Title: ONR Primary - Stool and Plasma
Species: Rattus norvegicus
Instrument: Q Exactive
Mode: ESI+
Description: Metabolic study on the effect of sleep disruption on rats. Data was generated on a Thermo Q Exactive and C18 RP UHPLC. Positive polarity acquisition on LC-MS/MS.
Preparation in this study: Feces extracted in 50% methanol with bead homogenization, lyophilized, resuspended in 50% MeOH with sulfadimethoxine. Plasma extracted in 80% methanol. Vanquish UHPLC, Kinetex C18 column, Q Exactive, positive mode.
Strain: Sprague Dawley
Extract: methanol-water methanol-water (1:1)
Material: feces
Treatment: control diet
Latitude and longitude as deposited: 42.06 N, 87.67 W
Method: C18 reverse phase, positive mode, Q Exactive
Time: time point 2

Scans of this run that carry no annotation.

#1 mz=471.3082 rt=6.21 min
	81.0703 : 47.5
	95.0858 : 62.8
	107.0859 : 59.6
	109.1013 : 100.0
	119.0857 : 48.8
	121.1018 : 69.7
	133.1010 : 54.9
	135.1176 : 52.9
	189.1629 : 47.1
	287.1976 : 60.3

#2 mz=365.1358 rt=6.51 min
	81.0707 : 5.9
	149.0961 : 10.2
	365.1356 : 100.0

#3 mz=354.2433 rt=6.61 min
	79.0215 : 7.8
	81.0704 : 7.9
	83.0858 : 7.1
	95.0164 : 7.4
	95.0856 : 9.5
	123.0803 : 8.6
	135.1166 : 7.0
	159.1166 : 10.0
	171.1168 : 7.6
	354.2417 : 100.0

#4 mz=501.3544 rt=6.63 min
	89.9580 : 1.6
	279.9190 : 1.9
	296.2967 : 2.0
	501.3531 : 100.0

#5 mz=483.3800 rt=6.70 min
	99.0811 : 3.3
	394.8164 : 3.6
	425.1840 : 3.2
	483.3824 : 100.0

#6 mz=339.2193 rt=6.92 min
	56.9655 : 6.6
	309.1506 : 2.4
	321.2094 : 36.0
	339.2205 : 100.0

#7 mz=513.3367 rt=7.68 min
	142.0260 : 7.2
	168.0723 : 4.4
	361.2169 : 27.5
	377.7177 : 4.1
	513.3380 : 100.0

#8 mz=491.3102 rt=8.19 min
	100.1379 : 4.8
	116.1344 : 4.7
	141.0731 : 18.9
	341.2421 : 26.3
	491.3112 : 100.0

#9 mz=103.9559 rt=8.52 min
	58.0659 : 37.6
	62.9297 : 100.0

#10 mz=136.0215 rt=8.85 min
	62.9636 : 2.8
	91.0547 : 4.7
	94.9004 : 4.1
	95.0605 : 5.1
	96.0686 : 4.0
	107.0859 : 8.4
	109.0763 : 9.4
	136.0215 : 100.0

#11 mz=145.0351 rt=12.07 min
	62.9298 : 12.8
	84.9602 : 43.5
	97.0080 : 8.4
	102.9706 : 10.8
	103.9558 : 7.2
	120.9809 : 6.3
	121.9663 : 70.4
	122.0194 : 100.0
	145.0351 : 5.1

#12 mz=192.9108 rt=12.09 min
	58.0659 : 34.3
	84.9602 : 38.2
	102.9704 : 13.3
	111.9685 : 13.5
	120.9813 : 5.5
	129.9788 : 8.9
	135.0440 : 100.0
	142.9779 : 5.7
	170.9728 : 7.3
	188.9248 : 20.3
